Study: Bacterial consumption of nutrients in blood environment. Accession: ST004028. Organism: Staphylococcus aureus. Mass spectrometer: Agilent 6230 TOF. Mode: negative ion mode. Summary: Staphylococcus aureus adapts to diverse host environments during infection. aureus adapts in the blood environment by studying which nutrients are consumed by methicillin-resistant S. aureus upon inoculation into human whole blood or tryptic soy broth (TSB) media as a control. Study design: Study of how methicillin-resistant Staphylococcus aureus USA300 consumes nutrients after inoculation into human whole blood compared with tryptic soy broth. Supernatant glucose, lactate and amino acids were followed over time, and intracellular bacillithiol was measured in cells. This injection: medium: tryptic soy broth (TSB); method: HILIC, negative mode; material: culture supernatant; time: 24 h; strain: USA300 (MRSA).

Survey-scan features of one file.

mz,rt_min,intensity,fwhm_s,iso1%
243.115,9.14,1.2e4,23,-
796.331,9.14,1.1e4,11,50
65.999,9.14,1.1e4,92,-
278.090,9.14,9.4e3,19,-
207.087,9.14,9.4e3,29,-
389.040,9.14,9.2e3,91,-
812.305,9.14,7.8e3,12,48
202.082,9.14,6.4e3,16,-
475.221,9.16,1.0e4,21,41
355.196,9.16,9.9e3,16,30
587.133,9.16,6.9e3,33,-
753.415,9.16,5.9e3,13,49
549.181,9.17,2.0e4,11,25
963.551,9.17,1.5e4,21,59
248.033,9.17,8.9e3,12,-
251.098,9.17,7.7e3,65,-
391.175,9.17,5.7e3,13,-
232.025,9.19,3.0e4,11,-
571.162,9.19,7.6e3,11,-
135.028,9.19,6.9e3,161,-
357.172,9.19,6.7e3,10,-
351.081,9.19,5.6e3,7,-
567.240,9.19,5.3e3,13,-
300.013,9.21,2.7e4,11,-
278.032,9.21,8.2e3,11,-
315.987,9.21,6.2e3,12,-
212.917,9.21,5.7e3,12,-
418.191,9.21,5.4e3,12,-
200.016,9.22,1.1e4,9,-
417.191,9.22,1.1e4,12,-
783.353,9.22,8.5e3,13,54
136.981,9.22,8.1e3,7,-
293.067,9.22,6.8e3,35,-
260.027,9.22,6.5e3,9,-
225.000,9.22,5.7e3,37,-
202.012,9.22,5.3e3,11,-
210.043,9.22,5.2e3,11,-
398.153,9.24,3.6e4,12,23
396.164,9.24,2.3e4,18,-
532.252,9.24,2.1e4,11,40
372.136,9.24,8.6e3,9,-
627.239,9.24,6.5e3,14,-
474.182,9.26,1.3e4,23,-
611.262,9.26,1.1e4,13,-
601.237,9.26,6.0e3,9,-
679.250,9.26,5.6e3,12,-
324.117,9.27,1.4e4,13,-
111.883,9.27,6.6e3,19,-
435.199,9.29,3.6e4,10,30
288.122,9.29,3.0e4,20,-
529.261,9.29,1.0e4,13,41
462.186,9.29,9.0e3,11,-
337.124,9.29,6.9e3,15,-
415.187,9.29,6.0e3,6,-
564.196,9.29,5.6e3,10,-
590.200,9.29,5.3e3,11,-
480.131,9.31,4.4e4,51,-
388.146,9.31,3.9e4,11,-
544.212,9.31,2.7e4,9,29
290.119,9.31,1.1e4,27,-
218.962,9.31,7.0e3,10,-
373.166,9.31,5.3e3,13,-
389.142,9.32,8.6e3,10,-
90.148,9.32,6.4e3,10,-
216.045,9.34,8.3e3,18,-
744.337,9.34,7.8e3,12,45
589.311,9.34,6.9e3,66,-
240.084,9.34,5.4e3,9,-
402.116,9.36,2.7e4,17,-
573.296,9.36,1.5e4,19,-
371.152,9.36,1.2e4,5,-
622.355,9.36,8.7e3,12,43
307.102,9.36,7.2e3,16,-
336.092,9.36,6.9e3,24,-
453.122,9.37,1.0e4,9,-
289.121,9.37,8.4e3,15,-
426.125,9.37,7.8e3,12,-
375.109,9.37,7.1e3,11,-
326.094,9.37,6.1e3,32,-
442.108,9.37,5.9e3,9,-
462.100,9.37,5.7e3,7,-
356.118,9.37,5.3e3,7,-
286.949,9.37,5.3e3,19,-
609.247,9.37,5.2e3,31,51
404.141,9.39,4.4e4,8,20
431.139,9.39,1.4e4,10,-
450.162,9.41,5.2e3,31,-
440.122,9.42,6.9e3,9,-
330.138,9.42,5.5e3,7,-
333.139,9.44,4.0e4,9,16
369.117,9.44,3.0e4,9,-
555.245,9.44,1.3e4,9,34
464.197,9.44,5.4e3,11,-
371.122,9.46,1.9e4,11,-
644.247,9.46,6.4e3,15,-
309.097,9.46,6.2e3,8,-
372.113,9.47,1.1e4,9,-
323.057,9.47,8.9e3,6,-
589.299,9.47,5.8e3,11,-
576.269,9.49,3.9e4,10,34
